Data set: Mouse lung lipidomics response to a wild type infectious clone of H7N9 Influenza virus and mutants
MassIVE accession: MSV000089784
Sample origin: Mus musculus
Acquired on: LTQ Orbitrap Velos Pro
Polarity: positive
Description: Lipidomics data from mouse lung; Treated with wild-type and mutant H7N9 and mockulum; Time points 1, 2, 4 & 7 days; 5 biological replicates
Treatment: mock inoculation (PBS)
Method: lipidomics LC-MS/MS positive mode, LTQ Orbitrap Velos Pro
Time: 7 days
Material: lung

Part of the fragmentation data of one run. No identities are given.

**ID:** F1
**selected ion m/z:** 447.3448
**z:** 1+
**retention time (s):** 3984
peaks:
289.081   100%
141.106   66%
307.165   32%
85.100   17%
99.094   15%
431.121   6%
148.997   6%

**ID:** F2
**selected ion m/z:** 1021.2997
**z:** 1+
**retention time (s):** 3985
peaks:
1004.957   100%
961.995   98%
926.695   84%
960.223   67%
963.042   64%
829.773   63%
671.661   63%
445.369   57%
978.834   55%
905.956   55%
891.950   51%
995.564   49%
885.114   49%
841.024   40%

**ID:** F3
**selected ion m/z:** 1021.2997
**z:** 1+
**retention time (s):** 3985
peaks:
1003.105   100%
960.625   22%
945.778   22%
839.169   21%
977.469   19%
948.144   18%
1003.862   17%
686.791   16%
547.359   14%
879.900   14%
873.834   14%
944.795   12%
814.854   10%
641.664   10%

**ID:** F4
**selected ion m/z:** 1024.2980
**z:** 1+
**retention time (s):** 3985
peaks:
837.847   100%
1005.860   74%
838.889   57%
994.864   48%
822.110   35%
1006.860   27%
281.153   26%
902.951   26%
770.868   25%
897.881   24%
913.103   21%
371.068   19%
1007.584   18%
620.849   15%

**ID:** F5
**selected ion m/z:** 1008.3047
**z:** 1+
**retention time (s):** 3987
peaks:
991.185   100%
989.949   76%
948.582   42%
976.094   40%
281.095   32%
503.191   29%
972.905   27%
736.983   26%
973.713   23%
822.088   22%
830.126   22%
884.542   22%
964.315   19%
221.031   19%

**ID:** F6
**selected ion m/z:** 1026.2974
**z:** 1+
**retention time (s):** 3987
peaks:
1008.059   100%
966.100   47%
837.844   41%
1009.076   32%
864.778   22%
838.740   22%
812.816   20%
964.017   20%
989.846   18%
772.432   15%
965.222   11%
773.747   10%
879.322   9%
979.868   9%

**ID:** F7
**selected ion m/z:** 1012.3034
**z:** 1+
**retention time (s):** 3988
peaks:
994.149   100%
951.996   33%
995.246   25%
507.301   19%
871.734   18%
429.134   14%
970.516   14%
951.157   13%
950.178   12%
897.751   12%
837.817   12%
953.752   12%
924.920   11%
846.774   11%

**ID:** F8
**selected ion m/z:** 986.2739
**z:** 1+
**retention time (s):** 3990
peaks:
431.128   100%
283.023   82%
507.141   79%
433.123   78%
432.098   76%
505.171   62%
506.138   61%
282.045   52%
357.070   51%
281.068   49%
284.007   46%
430.156   44%
343.050   40%
969.268   36%

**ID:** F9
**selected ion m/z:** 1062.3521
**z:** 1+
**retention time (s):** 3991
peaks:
1046.006   100%
1044.960   73%
655.693   42%
627.518   40%
837.728   38%
1030.917   30%
917.919   28%
673.773   25%
757.866   24%
875.791   23%
839.991   22%
1003.899   22%
982.021   21%
756.702   21%

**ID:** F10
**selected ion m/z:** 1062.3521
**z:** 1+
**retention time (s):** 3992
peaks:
1044.987   100%
1043.916   88%
1002.795   28%
1004.099   26%
837.733   24%
1002.035   21%
838.936   21%
981.409   18%
999.075   18%
938.778   17%
839.866   17%
999.975   16%
627.705   16%
1017.158   16%

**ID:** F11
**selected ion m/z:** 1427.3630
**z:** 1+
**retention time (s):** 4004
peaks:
851.572   100%
853.748   24%
1412.424   21%
577.786   21%
1064.628   8%
834.326   7%
1350.595   5%

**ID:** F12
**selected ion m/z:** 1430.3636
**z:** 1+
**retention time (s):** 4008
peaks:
852.551   100%
853.643   94%
1412.508   31%
769.897   30%
1229.570   25%
757.891   23%
1138.727   20%
1279.074   17%
1351.845   17%
301.194   17%
837.745   16%
1297.688   15%
1421.426   15%
578.520   15%

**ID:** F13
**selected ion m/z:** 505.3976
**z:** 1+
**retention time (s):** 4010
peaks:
487.592   100%
460.389   53%
283.059   44%
281.044   42%
486.922   34%
417.200   28%
446.885   27%
488.538   22%
445.305   13%
469.453   13%
489.367   12%
282.233   10%
343.093   10%
421.485   9%

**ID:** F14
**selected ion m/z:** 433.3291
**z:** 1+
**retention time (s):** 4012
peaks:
275.094   100%
289.111   91%
141.111   64%
127.100   62%
85.121   30%
293.172   29%
307.210   29%
320.925   28%
322.960   23%
148.985   20%
415.368   20%
99.080   15%
345.136   5%
416.208   5%

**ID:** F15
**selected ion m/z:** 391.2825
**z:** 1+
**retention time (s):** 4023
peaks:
279.141   100%
148.927   94%
113.077   32%
166.989   25%
260.972   22%
373.273   10%
333.118   2%

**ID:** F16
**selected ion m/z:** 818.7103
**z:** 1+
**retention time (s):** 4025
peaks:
184.044   100%
801.820   33%
800.838   25%
185.049   20%
799.819   11%
521.541   6%
573.634   6%
522.567   5%
523.555   5%
601.596   5%
186.037   5%
783.820   5%
547.598   5%
520.565   5%

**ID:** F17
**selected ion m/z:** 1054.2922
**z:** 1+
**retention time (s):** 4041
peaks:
355.068   100%
221.083   81%
299.060   79%
149.044   73%
359.027   60%
281.050   54%
225.042   54%
356.069   48%
285.009   38%
239.093   37%
341.016   29%
415.035   25%
300.062   24%
360.027   24%

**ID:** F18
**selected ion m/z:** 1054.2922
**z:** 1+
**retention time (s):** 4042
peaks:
355.068   100%
221.083   72%
299.060   69%
149.044   61%
359.027   58%
281.050   56%
225.042   48%
341.017   36%
285.008   36%
239.094   31%
415.034   26%
344.975   16%
167.055   13%
429.087   12%

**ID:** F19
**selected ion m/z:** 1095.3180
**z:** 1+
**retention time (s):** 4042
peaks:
1078.216   100%
1079.153   95%
1051.085   38%
1009.812   33%
967.216   25%
1034.231   23%
508.444   21%
756.786   21%
817.055   21%
834.745   15%
995.992   14%
856.188   14%
1036.106   13%
1018.649   13%

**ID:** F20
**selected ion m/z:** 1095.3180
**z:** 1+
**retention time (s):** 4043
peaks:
1077.075   100%
1078.181   57%
1021.843   26%
712.240   19%
609.470   16%
988.127   16%
995.259   15%
419.435   14%
1014.041   14%
1021.090   13%
979.377   13%
949.279   13%
947.042   12%
996.205   12%

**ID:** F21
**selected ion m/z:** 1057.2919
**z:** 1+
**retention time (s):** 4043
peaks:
149.044   100%
221.083   72%
299.061   67%
225.042   64%
285.009   56%
281.050   54%
359.027   41%
300.061   38%
355.068   36%
239.094   34%
361.024   27%
341.016   26%
286.008   25%
222.084   24%

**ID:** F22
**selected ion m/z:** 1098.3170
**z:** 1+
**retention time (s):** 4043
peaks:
1080.062   100%
639.537   36%
867.679   34%
968.797   31%
822.540   28%
1020.100   27%
1001.024   27%
1063.289   26%
1062.153   25%
341.127   24%
793.700   23%
1022.441   22%
1038.499   21%
1024.433   21%

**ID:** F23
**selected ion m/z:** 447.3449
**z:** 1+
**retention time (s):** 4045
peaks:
289.081   100%
141.058   67%
307.156   34%
99.085   14%
85.108   14%
148.937   5%
431.095   5%

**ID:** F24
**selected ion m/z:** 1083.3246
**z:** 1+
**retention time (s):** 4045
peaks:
1066.159   100%
1025.714   41%
281.079   26%
356.083   26%
907.874   21%
355.070   21%
503.991   20%
1067.036   20%
801.740   19%
922.723   17%
1068.029   16%
1047.716   15%
975.672   15%
429.182   15%

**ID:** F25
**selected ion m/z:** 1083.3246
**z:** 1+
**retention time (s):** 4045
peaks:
1065.114   100%
1066.131   89%
429.207   89%
355.041   66%
1047.173   59%
430.191   56%
933.326   51%
958.978   48%
1038.197   48%
506.526   41%
773.312   36%
803.498   36%
1055.979   36%
927.817   33%

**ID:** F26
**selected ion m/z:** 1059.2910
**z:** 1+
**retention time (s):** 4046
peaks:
149.044   100%
221.083   65%
299.060   55%
225.042   51%
281.050   47%
301.058   46%
285.008   42%
361.024   38%
287.006   35%
283.048   33%
359.027   30%
223.080   30%
151.041   29%
300.061   29%

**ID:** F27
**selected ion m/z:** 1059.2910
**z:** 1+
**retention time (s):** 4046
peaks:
357.064   100%
356.074   72%
355.067   63%
358.052   50%
431.088   44%
283.000   39%
281.028   36%
505.151   36%
432.174   36%
282.012   33%
506.149   32%
430.075   29%
1042.136   27%
359.015   24%

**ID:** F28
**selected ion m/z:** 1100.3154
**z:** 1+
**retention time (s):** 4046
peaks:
1082.071   100%
1040.010   44%
1083.079   38%
837.750   34%
516.456   27%
1065.010   22%
1009.285   19%
786.210   19%
791.673   16%
1006.606   14%
1013.846   14%
987.872   14%
799.776   13%
898.789   13%

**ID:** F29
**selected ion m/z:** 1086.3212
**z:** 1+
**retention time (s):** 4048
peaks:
1068.148   100%
1050.289   40%
356.201   39%
1039.069   30%
1069.199   30%
1008.182   29%
838.326   28%
834.703   28%
1053.712   26%
1026.065   22%
924.430   20%
1006.245   19%
897.883   18%
638.397   18%

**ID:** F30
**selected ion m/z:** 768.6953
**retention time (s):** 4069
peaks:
495.512   100%
579.598   92%
494.513   82%
627.605   78%
578.610   51%
523.544   51%
468.477   48%
469.461   46%
522.552   35%
751.767   32%
467.476   32%
496.526   32%
607.626   30%
497.521   28%

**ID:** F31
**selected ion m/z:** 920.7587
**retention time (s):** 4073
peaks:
903.757   100%
623.550   22%
573.521   19%
649.569   15%
625.563   14%
575.543   12%
574.565   11%
599.586   8%
885.825   7%
597.530   5%
601.640   5%
904.555   5%
313.242   4%
624.558   4%

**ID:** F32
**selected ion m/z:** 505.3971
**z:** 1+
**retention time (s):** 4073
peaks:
487.521   100%
460.435   33%
283.082   21%
488.457   16%
447.235   15%
281.081   14%
497.059   14%
445.401   13%
417.244   13%
469.796   10%
282.192   9%
393.020   8%
431.517   8%
375.276   7%

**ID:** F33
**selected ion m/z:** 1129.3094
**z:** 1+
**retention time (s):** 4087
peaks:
221.083   100%
149.044   93%
355.068   92%
359.027   85%
225.042   82%
299.060   82%
281.050   61%
239.094   51%
341.017   50%
285.008   47%
356.067   36%
360.027   34%
357.065   33%
300.062   26%

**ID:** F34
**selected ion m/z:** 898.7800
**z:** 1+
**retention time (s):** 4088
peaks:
643.462   100%
575.491   95%
597.482   82%
619.470   63%
95.086   56%
99.967   52%
184.071   48%
595.453   45%
621.484   42%
313.272   40%
123.117   37%
121.101   34%
762.800   33%
542.909   33%

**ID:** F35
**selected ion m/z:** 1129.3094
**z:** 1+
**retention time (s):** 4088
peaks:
221.083   100%
149.044   91%
355.069   91%
359.027   76%
299.060   75%
225.042   71%
281.050   59%
285.009   47%
341.017   46%
356.069   46%
239.094   41%
360.028   29%
300.061   23%
415.035   21%

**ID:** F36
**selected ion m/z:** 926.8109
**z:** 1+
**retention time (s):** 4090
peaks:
926.803   100%
646.570   21%
622.555   12%
645.544   10%
621.624   7%
644.550   6%
624.598   6%
648.580   5%
623.582   4%
643.569   3%
596.533   3%
909.112   3%
672.558   2%
670.531   2%

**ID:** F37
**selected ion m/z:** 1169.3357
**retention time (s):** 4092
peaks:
1151.032   100%
1152.137   82%
1105.989   54%
1109.018   39%
866.758   24%
1110.132   22%
1108.160   19%
690.906   18%
1006.832   16%
862.934   16%
565.421   15%
1124.263   13%
759.452   13%
1037.188   13%

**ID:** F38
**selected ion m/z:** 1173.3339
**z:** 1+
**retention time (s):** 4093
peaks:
1155.000   100%
638.542   62%
487.515   39%
1026.658   38%
1110.176   37%
371.135   34%
1012.010   34%
561.611   32%
921.847   32%
251.015   29%
1052.984   28%
723.671   27%
983.698   27%
926.018   26%

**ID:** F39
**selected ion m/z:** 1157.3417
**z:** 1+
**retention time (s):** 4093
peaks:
1140.046   100%
355.138   74%
1113.175   73%
1098.258   66%
1122.536   63%
368.321   35%
1077.318   35%
356.666   34%
1093.093   34%
1128.915   33%
837.718   29%
1112.258   28%
629.481   28%
1065.270   24%

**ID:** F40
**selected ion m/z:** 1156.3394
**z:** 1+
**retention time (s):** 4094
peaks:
1122.189   100%
1103.884   88%
1112.246   85%
490.268   82%
1140.928   76%
1140.081   74%
758.808   72%
355.161   70%
495.547   68%
838.023   64%
562.255   56%
1077.047   56%
1096.242   53%
1093.204   52%

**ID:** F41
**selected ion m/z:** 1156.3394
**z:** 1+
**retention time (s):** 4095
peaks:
1096.911   100%
355.151   91%
1139.091   87%
1121.044   80%
1138.247   56%
429.185   54%
1111.888   44%
702.618   36%
1090.403   34%
341.050   32%
281.106   31%
988.827   29%
1075.258   26%
589.659   26%

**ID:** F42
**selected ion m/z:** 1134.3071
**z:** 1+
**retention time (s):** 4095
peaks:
149.044   100%
221.083   84%
225.042   81%
357.066   78%
301.057   53%
359.027   50%
300.061   50%
299.060   48%
361.025   48%
223.079   46%
222.083   46%
356.069   43%
239.093   43%
281.050   41%

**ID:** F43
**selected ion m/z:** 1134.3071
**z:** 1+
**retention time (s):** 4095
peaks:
431.106   100%
357.035   95%
432.079   83%
430.127   75%
355.053   63%
358.112   57%
356.086   57%
433.047   55%
343.070   49%
429.069   43%
282.998   39%
359.057   36%
341.084   28%
505.130   28%

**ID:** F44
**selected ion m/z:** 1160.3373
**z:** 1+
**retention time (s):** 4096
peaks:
1142.313   100%
1089.170   67%
429.084   61%
415.356   57%
432.242   57%
471.398   55%
431.332   52%
994.370   50%
1081.787   45%
1097.165   44%
1099.252   41%
525.357   39%
773.581   39%
1118.628   39%

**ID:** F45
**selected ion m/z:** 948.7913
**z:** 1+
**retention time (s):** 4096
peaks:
931.861   100%
651.610   13%
650.639   12%
601.561   11%
653.589   8%
600.584   8%
626.601   8%
649.587   8%
627.590   8%
625.680   7%
652.629   6%
913.883   5%
648.583   5%
599.579   5%

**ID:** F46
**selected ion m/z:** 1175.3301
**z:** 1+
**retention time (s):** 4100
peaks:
1157.506   100%
467.218   65%
755.603   61%
979.248   59%
1060.314   55%
1032.288   53%
843.531   53%
638.624   50%
1117.321   49%
922.635   43%
605.850   43%
721.443   42%
1066.061   39%
831.772   38%

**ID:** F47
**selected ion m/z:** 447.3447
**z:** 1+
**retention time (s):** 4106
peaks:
289.077   100%
141.045   71%
307.195   33%
85.113   16%
99.090   15%
148.954   6%
431.129   3%

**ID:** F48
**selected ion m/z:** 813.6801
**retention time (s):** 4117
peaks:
184.036   100%
795.819   29%
628.640   21%
753.752   6%
184.781   4%
627.708   3%
794.876   3%
754.691   3%

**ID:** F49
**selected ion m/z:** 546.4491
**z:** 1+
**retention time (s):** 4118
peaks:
447.366   100%
529.461   52%
528.545   29%
527.610   8%
483.501   8%
501.521   4%
487.756   4%
486.495   3%
289.105   3%
511.385   3%
419.467   2%
488.513   2%
484.478   2%
465.417   2%

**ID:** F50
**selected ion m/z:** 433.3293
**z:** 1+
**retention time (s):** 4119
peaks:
289.103   100%
275.125   95%
141.086   71%
127.093   64%
293.159   35%
85.116   34%
320.933   31%
307.177   29%
148.965   23%
322.931   21%
415.382   20%
99.102   14%
274.148   6%
345.055   6%

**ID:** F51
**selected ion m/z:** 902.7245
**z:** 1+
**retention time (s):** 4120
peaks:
621.620   100%
623.624   93%
619.617   89%
622.619   43%
624.615   40%
620.618   37%
647.597   27%
645.627   26%
597.621   16%
646.622   13%
648.604   12%
571.606   10%
595.620   9%
598.601   8%

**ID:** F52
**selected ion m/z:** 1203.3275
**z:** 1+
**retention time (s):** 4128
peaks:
149.044   100%
221.083   92%
299.060   83%
225.042   80%
281.050   68%
285.008   67%
359.027   67%
239.094   40%
341.016   39%
355.068   30%
344.974   30%
167.055   25%
300.061   21%
360.028   20%

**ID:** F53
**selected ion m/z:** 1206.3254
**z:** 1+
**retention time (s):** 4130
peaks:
431.121   100%
429.130   80%
355.130   57%
357.103   53%
341.028   52%
281.086   48%
356.130   47%
505.222   46%
430.108   41%
282.114   38%
342.033   36%
503.190   28%
343.113   27%
504.232   27%

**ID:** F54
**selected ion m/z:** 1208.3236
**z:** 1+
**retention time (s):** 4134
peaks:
431.103   100%
357.176   57%
430.124   56%
432.059   53%
433.121   48%
343.029   47%
283.020   45%
506.139   42%
340.997   36%
507.164   36%
355.193   33%
344.004   33%
1175.214   32%
281.106   30%

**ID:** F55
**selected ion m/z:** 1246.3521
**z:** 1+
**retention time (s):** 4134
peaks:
955.184   100%
936.596   88%
1008.114   76%
1058.085   72%
909.101   71%
1210.382   69%
1228.480   67%
1186.292   66%
974.962   62%
1183.344   58%
611.697   46%
1060.499   32%
1158.279   24%

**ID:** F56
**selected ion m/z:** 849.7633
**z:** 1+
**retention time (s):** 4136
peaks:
832.812   100%
577.540   79%
576.529   70%
578.547   66%
550.515   56%
575.562   51%
549.519   49%
551.531   47%
552.554   33%
603.610   33%
604.568   28%
574.560   25%
548.541   24%
602.670   16%

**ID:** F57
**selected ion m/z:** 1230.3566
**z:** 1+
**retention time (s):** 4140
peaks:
1171.291   100%
1212.863   70%
1198.205   63%
671.967   44%
429.182   42%
648.641   40%
1135.018   39%
602.935   39%
982.554   39%
838.017   38%
355.275   34%
1028.199   33%
1044.931   33%
1154.785   30%

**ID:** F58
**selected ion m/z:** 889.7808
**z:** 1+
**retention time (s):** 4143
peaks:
872.823   100%
854.901   34%
871.932   22%
590.635   19%
618.604   17%
592.538   15%
616.653   15%
589.673   13%
576.702   11%
609.612   11%
617.517   10%
607.595   10%
829.822   9%
615.824   9%

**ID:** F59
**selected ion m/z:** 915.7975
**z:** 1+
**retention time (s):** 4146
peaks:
898.803   100%
897.856   38%
855.856   24%
896.946   13%
616.591   13%
880.857   11%
601.612   10%
615.541   9%
635.547   9%
575.575   8%
573.566   8%
604.701   6%
659.573   6%
856.854   6%

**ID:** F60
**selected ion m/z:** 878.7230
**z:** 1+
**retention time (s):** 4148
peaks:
597.625   100%
621.632   53%
623.612   43%
595.649   39%
598.591   32%
622.615   19%
624.604   15%
596.650   13%
575.658   9%
599.595   6%
601.657   4%
573.692   4%
576.655   3%
600.637   2%

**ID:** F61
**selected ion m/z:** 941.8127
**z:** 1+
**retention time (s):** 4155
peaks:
924.112   100%
659.757   44%
925.007   30%
661.685   28%
882.858   24%
673.668   18%
643.569   17%
576.647   17%
905.898   16%
881.879   15%
602.560   15%
625.818   14%
391.276   14%
685.650   14%

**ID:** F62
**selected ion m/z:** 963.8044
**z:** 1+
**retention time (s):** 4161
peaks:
946.939   100%
946.021   18%
666.567   14%
928.968   12%
664.568   9%
905.842   9%
663.704   8%
903.964   7%
878.858   7%
918.886   6%
616.534   6%
615.681   6%
601.681   6%
649.572   6%

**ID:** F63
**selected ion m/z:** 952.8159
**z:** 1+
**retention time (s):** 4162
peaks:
935.863   100%
606.567   67%
605.616   62%
607.615   37%
604.582   29%
652.623   20%
934.973   16%
653.582   15%
603.596   12%
651.599   11%
630.511   10%
629.621   8%
917.935   8%
671.665   7%

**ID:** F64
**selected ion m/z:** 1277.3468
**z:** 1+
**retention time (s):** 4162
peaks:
355.043   100%
429.036   83%
281.018   48%
356.054   47%
503.198   42%
430.057   42%
340.986   40%
505.113   31%
431.138   27%
504.095   27%
357.056   24%
341.975   17%
1245.388   17%
324.965   15%

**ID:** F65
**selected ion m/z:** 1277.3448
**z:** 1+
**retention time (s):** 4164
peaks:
355.108   100%
429.142   76%
503.209   53%
430.133   44%
341.012   41%
504.164   38%
356.078   35%
281.087   32%
325.105   17%
342.116   16%
1244.362   14%
415.152   13%
282.080   11%
327.052   8%

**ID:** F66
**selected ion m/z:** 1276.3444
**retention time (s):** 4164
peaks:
355.082   100%
429.110   96%
503.121   71%
281.047   41%
341.030   41%
327.033   11%
267.043   10%
325.030   10%
415.141   9%
1243.401   9%
369.162   9%
577.213   7%
295.149   5%
265.050   5%

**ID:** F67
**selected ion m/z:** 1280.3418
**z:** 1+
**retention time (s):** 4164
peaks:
355.054   100%
356.130   76%
429.118   73%
430.140   66%
280.966   64%
431.122   58%
357.076   53%
505.192   48%
1247.337   41%
283.014   38%
504.191   35%
340.962   33%
503.232   25%
341.957   25%

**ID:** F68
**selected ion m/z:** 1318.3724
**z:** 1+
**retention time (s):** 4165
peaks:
1301.595   100%
1260.196   85%
761.929   61%
1222.567   60%
1006.251   49%
1257.295   47%
1012.994   45%
1245.871   42%
1245.252   42%
1044.167   40%
658.716   39%
1150.932   38%
1218.251   38%
1258.338   34%

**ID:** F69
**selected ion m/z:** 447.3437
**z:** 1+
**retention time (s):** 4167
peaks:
289.107   100%
141.059   72%
307.176   36%
85.117   18%
99.103   15%
149.048   7%
430.978   4%

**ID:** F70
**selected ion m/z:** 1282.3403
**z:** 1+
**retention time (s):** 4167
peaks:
431.149   100%
357.131   99%
355.054   77%
356.040   57%
506.144   52%
343.046   49%
432.148   49%
433.152   44%
281.026   38%
505.065   36%
283.071   34%
504.126   33%
358.109   31%
507.166   29%

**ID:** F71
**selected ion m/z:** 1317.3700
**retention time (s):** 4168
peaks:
1298.908   100%
1062.040   95%
1183.045   71%
1281.401   70%
1182.327   66%
1072.879   65%
1218.072   53%
741.476   47%
1254.245   47%
1124.220   44%
1263.173   43%
1068.739   39%
763.532   39%
1271.509   39%

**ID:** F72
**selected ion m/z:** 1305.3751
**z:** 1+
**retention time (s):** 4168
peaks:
1288.377   100%
1246.950   61%
910.940   46%
1243.048   38%
355.062   37%
1159.965   36%
807.602   33%
1272.066   32%
281.204   31%
654.608   29%
1274.169   28%
765.921   26%
1261.468   26%
1260.389   26%

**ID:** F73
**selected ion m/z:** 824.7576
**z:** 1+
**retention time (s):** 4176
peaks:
550.553   100%
551.535   85%
578.560   42%
579.552   42%
524.541   39%
549.540   35%
552.530   26%
525.502   26%
553.553   19%
807.766   16%
523.529   15%
577.642   13%
806.801   9%
765.690   3%

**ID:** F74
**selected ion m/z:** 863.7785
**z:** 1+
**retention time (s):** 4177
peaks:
846.826   100%
565.560   45%
589.586   44%
564.591   44%
590.574   42%
563.564   35%
566.551   35%
577.577   34%
578.577   34%
603.604   29%
576.599   27%
604.618   27%
588.580   20%
845.844   19%

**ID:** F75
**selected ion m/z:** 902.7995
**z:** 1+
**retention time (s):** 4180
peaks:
885.873   100%
579.603   59%
580.576   52%
647.589   44%
884.925   38%
581.603   28%
578.617   27%
599.704   26%
621.570   21%
628.716   21%
627.629   17%
603.581   16%
629.671   15%
601.582   13%

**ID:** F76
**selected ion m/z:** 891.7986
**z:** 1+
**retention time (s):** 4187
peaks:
609.599   100%
592.710   89%
611.623   85%
591.585   69%
874.862   47%
874.019   36%
575.724   32%
576.652   32%
856.961   31%
620.722   30%
549.663   29%
578.634   28%
577.669   27%
617.926   26%

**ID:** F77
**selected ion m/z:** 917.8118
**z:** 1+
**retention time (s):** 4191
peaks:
900.958   100%
602.710   61%
858.052   61%
637.632   49%
899.964   47%
661.548   45%
618.647   43%
882.825   34%
660.280   29%
634.693   29%
858.896   29%
575.578   27%
635.752   25%
617.700   25%

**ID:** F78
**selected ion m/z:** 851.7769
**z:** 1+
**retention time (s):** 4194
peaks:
578.556   100%
577.543   100%
552.551   48%
576.559   47%
551.537   43%
553.544   36%
579.550   35%
580.584   30%
554.538   29%
550.545   24%
834.798   22%
606.532   10%
575.561   9%
605.592   8%

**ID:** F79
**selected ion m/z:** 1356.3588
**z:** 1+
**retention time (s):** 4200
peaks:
1322.811   100%
432.300   57%
1027.983   56%
429.269   54%
343.173   53%
505.100   41%
431.096   24%

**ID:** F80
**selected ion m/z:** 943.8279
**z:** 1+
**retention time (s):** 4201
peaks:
925.970   100%
602.673   77%
687.691   75%
661.582   53%
576.604   48%
927.039   41%
577.691   40%
575.783   40%
901.967   36%
673.693   34%
618.722   27%
663.676   27%
898.657   27%
578.684   25%

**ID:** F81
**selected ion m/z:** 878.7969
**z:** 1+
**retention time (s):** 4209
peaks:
861.890   100%
604.604   83%
578.604   67%
579.587   62%
605.595   61%
603.632   49%
580.605   49%
577.602   49%
623.606   33%
581.603   32%
597.677   27%
576.600   20%
602.605   20%
599.616   16%

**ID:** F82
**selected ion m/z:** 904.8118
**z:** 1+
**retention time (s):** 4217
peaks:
887.861   100%
623.561   36%
604.560   33%
605.593   33%
603.571   30%
625.583   24%
649.644   22%
606.605   20%
602.593   17%
621.501   17%
607.604   15%
630.598   14%
631.607   12%
601.593   10%

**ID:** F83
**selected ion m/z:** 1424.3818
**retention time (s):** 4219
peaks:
429.211   100%
355.164   78%
503.162   44%
325.313   28%
341.149   23%
1177.156   19%
1406.578   17%
1255.641   16%
1219.614   13%
1250.213   12%
945.567   12%
917.672   10%
674.059   9%
1166.793   9%

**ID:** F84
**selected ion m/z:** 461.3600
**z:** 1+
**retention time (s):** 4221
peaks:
289.082   100%
303.071   85%
141.033   74%
155.070   48%
307.135   44%
99.101   31%
321.161   30%
85.119   25%
443.298   19%
148.941   12%
113.089   5%
405.224   5%
387.284   4%
444.301   3%

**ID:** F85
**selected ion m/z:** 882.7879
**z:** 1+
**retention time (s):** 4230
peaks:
599.633   100%
625.634   66%
600.597   41%
626.613   28%
577.642   11%
603.670   7%
578.670   4%
604.682   3%
597.618   2%
627.598   2%

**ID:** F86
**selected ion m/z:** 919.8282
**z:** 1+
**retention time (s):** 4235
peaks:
639.669   100%
901.992   81%
663.663   78%
623.635   77%
637.710   68%
620.585   57%
621.854   50%
551.679   46%
603.774   44%
903.119   43%
578.618   38%
579.885   35%
807.651   33%
607.649   31%

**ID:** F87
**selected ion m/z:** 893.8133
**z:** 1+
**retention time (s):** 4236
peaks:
594.565   100%
620.603   87%
578.570   77%
875.671   76%
613.604   63%
619.593   61%
611.532   52%
593.716   45%
623.617   44%
637.674   41%
858.559   31%
625.626   28%
592.703   28%
606.677   22%

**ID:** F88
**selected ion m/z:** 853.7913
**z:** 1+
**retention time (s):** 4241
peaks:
579.561   100%
580.549   89%
578.592   49%
553.574   43%
554.540   31%
552.569   31%
836.865   11%
551.558   10%
577.584   9%
581.501   4%
550.601   3%
607.560   2%
608.615   2%

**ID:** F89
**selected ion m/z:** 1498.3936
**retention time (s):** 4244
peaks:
355.147   100%
341.121   65%
415.008   57%
429.125   53%
325.084   22%
503.083   18%
1279.234   14%
326.994   14%
1032.870   11%
897.551   11%
828.766   8%
977.638   8%
401.213   8%
1465.447   7%

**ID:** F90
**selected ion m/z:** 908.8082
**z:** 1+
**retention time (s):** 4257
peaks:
625.673   100%
623.724   58%
627.621   35%
626.625   32%
624.717   18%
628.626   11%
603.727   10%
651.650   9%
601.716   7%
605.699   4%
604.704   3%
652.657   3%
602.718   2%

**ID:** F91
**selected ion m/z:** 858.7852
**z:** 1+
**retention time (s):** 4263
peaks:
601.594   100%
841.870   65%
537.585   65%
840.994   17%
602.498   15%
585.697   13%
575.655   11%
599.646   6%
577.719   6%
603.640   5%
840.309   5%
600.600   5%
798.936   4%
563.648   3%
